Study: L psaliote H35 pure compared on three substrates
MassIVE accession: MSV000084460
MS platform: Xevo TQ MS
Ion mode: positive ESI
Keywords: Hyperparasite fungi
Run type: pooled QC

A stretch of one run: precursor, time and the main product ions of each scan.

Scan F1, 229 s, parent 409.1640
84.082   7 | 86.096   9 | 167.034   10 | 182.047   7 | 250.107   100 | 251.110   11 | 275.129   5 | 293.137   9 | 296.113   59 | 297.116   11 | 363.190   39 | 364.193   6 | 392.152   6 | 392.242   5

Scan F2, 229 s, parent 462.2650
294.215   10 | 295.245   10 | 323.242   10 | 337.257   18 | 339.272   11 | 355.267   24 | 365.251   15 | 378.205   15 | 379.267   10 | 383.260   23 | 401.272   38 | 415.287   17 | 443.284   100 | 444.286   25

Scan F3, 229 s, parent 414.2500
276.232   11 | 294.242   37 | 312.256   16 | 336.250   23 | 338.213   9 | 339.086   9 | 354.265   100 | 355.266   15 | 372.277   12 | 378.263   11 | 396.274   41 | 397.280   10 | 398.239   12 | 400.270   48

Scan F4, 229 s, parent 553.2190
232.112   20 | 337.070   20 | 339.085   48 | 367.081   42 | 395.088   19 | 410.120   29 | 450.158   14 | 450.187   15 | 478.153   24 | 494.188   14 | 496.170   15 | 523.205   100 | 524.212   27 | 536.223   14

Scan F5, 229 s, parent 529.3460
135.044   22 | 208.133   51 | 370.276   73 | 377.067   26 | 389.182   24 | 389.198   34 | 417.054   21 | 429.223   100 | 430.236   25 | 498.135   20 | 512.185   33 | 513.208   32 | 514.231   32 | 514.257   26

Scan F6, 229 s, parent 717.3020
86.097   45 | 109.066   65 | 165.050   50 | 288.122   91 | 472.189   40 | 563.140   44 | 698.268   51 | 698.382   51 | 699.262   41 | 699.324   100 | 700.193   48 | 700.254   47 | 701.261   48 | 702.241   65

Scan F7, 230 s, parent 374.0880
207.027   18 | 234.113   13 | 245.044   13 | 273.040   17 | 290.138   14 | 291.050   45 | 328.113   26 | 333.202   13 | 346.128   100 | 347.132   17 | 356.116   44 | 357.119   14 | 358.143   16 | 358.258   21

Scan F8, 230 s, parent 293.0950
165.091   100 | 177.096   19 | 205.089   21 | 205.121   65 | 211.074   21 | 211.116   16 | 233.117   18 | 265.094   22 | 267.106   23 | 268.069   27 | 269.081   20 | 275.128   84 | 276.234   35 | 293.094   96

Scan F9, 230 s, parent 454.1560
109.066   52 | 219.103   51 | 261.159   90 | 275.129   100 | 300.121   61 | 301.104   57 | 343.150   51 | 343.166   54 | 355.164   51 | 381.093   48 | 394.240   69 | 435.077   44 | 436.168   89 | 439.181   47

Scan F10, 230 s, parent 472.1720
102.092   55 | 135.045   37 | 137.061   22 | 269.080   19 | 300.123   39 | 301.109   61 | 301.180   23 | 323.054   30 | 325.072   69 | 397.058   33 | 454.175   33 | 454.223   18 | 456.169   18 | 472.170   100

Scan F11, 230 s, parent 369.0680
264.233   74 | 294.245   71 | 297.075   55 | 323.089   80 | 325.072   59 | 326.102   100 | 338.199   59 | 350.090   45 | 351.092   76 | 352.084   50 | 352.127   65 | 353.109   50 | 353.213   50 | 354.263   78

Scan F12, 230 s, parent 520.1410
86.096   42 | 120.082   56 | 194.119   100 | 199.181   50 | 323.092   63 | 349.064   59 | 360.106   59 | 487.208   38 | 487.230   41 | 502.198   35 | 503.189   41 | 503.225   48 | 504.133   40 | 504.173   64

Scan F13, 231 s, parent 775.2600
109.064   43 | 135.047   47 | 154.084   46 | 180.067   62 | 193.051   24 | 262.108   100 | 288.122   73 | 306.140   41 | 379.091   24 | 411.118   24 | 453.184   24 | 758.221   25 | 758.388   26 | 775.266   98

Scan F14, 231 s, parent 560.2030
349.154   46 | 367.165   42 | 393.192   40 | 527.185   39 | 531.196   74 | 541.219   46 | 541.268   41 | 542.155   69 | 542.187   51 | 543.168   68 | 544.189   66 | 544.228   100 | 544.285   47 | 545.242   52

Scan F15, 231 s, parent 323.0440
239.072   10 | 279.105   8 | 280.133   100 | 281.137   23 | 282.100   8 | 285.100   8 | 285.113   9 | 295.097   14 | 296.072   22 | 306.080   14 | 307.128   21 | 308.075   7 | 308.132   13 | 309.076   23

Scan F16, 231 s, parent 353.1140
235.003   22 | 280.136   75 | 281.137   18 | 292.227   23 | 294.243   20 | 296.185   22 | 310.241   35 | 314.196   74 | 325.155   100 | 326.161   20 | 334.124   23 | 335.086   39 | 336.256   30 | 338.234   54

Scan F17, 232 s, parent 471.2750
102.091   52 | 269.077   27 | 309.080   28 | 315.160   29 | 323.051   27 | 325.069   57 | 331.101   28 | 339.050   29 | 397.056   41 | 412.192   34 | 454.143   29 | 454.175   45 | 456.137   31 | 471.273   100

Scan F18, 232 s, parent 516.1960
301.140   42 | 318.059   39 | 360.110   100 | 365.099   31 | 371.121   44 | 373.128   62 | 374.128   26 | 385.126   26 | 443.212   25 | 484.199   97 | 485.199   28 | 486.214   24 | 498.209   35 | 499.229   25

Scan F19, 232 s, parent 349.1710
267.065   88 | 268.069   28 | 306.112   19 | 309.075   40 | 321.078   37 | 323.088   25 | 325.152   19 | 330.071   23 | 331.078   23 | 331.200   28 | 332.184   100 | 334.119   27 | 334.147   18 | 335.078   23

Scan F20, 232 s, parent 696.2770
288.124   92 | 481.111   100 | 482.115   35 | 506.145   38 | 508.221   39 | 565.090   42 | 664.242   82 | 666.178   53 | 678.240   42 | 678.297   37 | 679.279   41 | 680.188   35 | 680.252   35 | 681.329   38

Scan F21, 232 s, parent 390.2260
347.132   24 | 347.156   22 | 348.147   27 | 349.069   36 | 349.146   100 | 349.194   16 | 350.071   16 | 350.151   22 | 372.122   27 | 372.172   19 | 373.109   20 | 375.113   17 | 376.120   23 | 390.231   49

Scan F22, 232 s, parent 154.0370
72.943   21 | 81.067   21 | 81.074   19 | 108.078   19 | 112.035   19 | 113.964   47 | 127.058   18 | 130.065   43 | 139.064   100 | 140.061   19 | 141.074   20 | 142.078   45 | 143.073   26 | 152.060   31

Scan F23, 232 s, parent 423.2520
127.051   29 | 323.085   34 | 324.090   32 | 325.072   30 | 349.071   27 | 364.083   34 | 365.077   31 | 378.095   42 | 379.078   37 | 397.082   33 | 405.159   28 | 406.098   43 | 407.078   100 | 407.289   83

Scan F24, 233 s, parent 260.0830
93.071   9 | 121.067   16 | 140.071   100 | 141.074   6 | 150.093   6 | 179.952   6 | 204.138   16 | 218.119   11 | 232.098   19 | 232.133   15 | 233.133   5 | 241.090   7 | 244.134   5 | 260.086   22

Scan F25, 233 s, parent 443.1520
120.082   17 | 164.105   36 | 250.107   100 | 261.196   37 | 284.089   21 | 326.107   18 | 330.097   80 | 331.094   32 | 397.179   52 | 402.095   23 | 404.102   18 | 425.085   24 | 426.165   26 | 427.145   34

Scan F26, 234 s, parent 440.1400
164.106   45 | 250.107   91 | 261.198   59 | 284.095   33 | 326.098   30 | 330.096   100 | 378.100   32 | 397.174   71 | 399.091   45 | 400.118   23 | 402.102   36 | 422.164   31 | 423.071   34 | 425.073   23

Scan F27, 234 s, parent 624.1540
337.070   14 | 367.078   13 | 381.083   17 | 425.072   23 | 427.086   44 | 453.073   21 | 453.091   19 | 454.075   100 | 455.079   23 | 493.256   15 | 606.150   29 | 607.167   14 | 607.210   13 | 624.152   22

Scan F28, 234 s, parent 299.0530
252.078   23 | 255.069   28 | 256.071   55 | 257.081   46 | 269.081   29 | 270.085   63 | 271.063   59 | 280.072   77 | 281.046   24 | 281.072   31 | 281.088   41 | 283.060   100 | 284.066   33 | 297.075   66

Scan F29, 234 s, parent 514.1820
288.122   15 | 347.149   52 | 371.130   15 | 373.118   20 | 373.132   38 | 414.154   22 | 471.187   20 | 482.188   20 | 485.191   17 | 486.212   100 | 496.182   20 | 496.225   16 | 497.193   20 | 498.219   17

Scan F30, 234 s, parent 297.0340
185.096   11 | 213.091   11 | 223.079   10 | 241.085   12 | 251.074   18 | 255.065   16 | 256.073   21 | 269.082   100 | 270.087   26 | 271.059   10 | 279.066   21 | 280.070   18 | 281.076   11 | 283.063   25
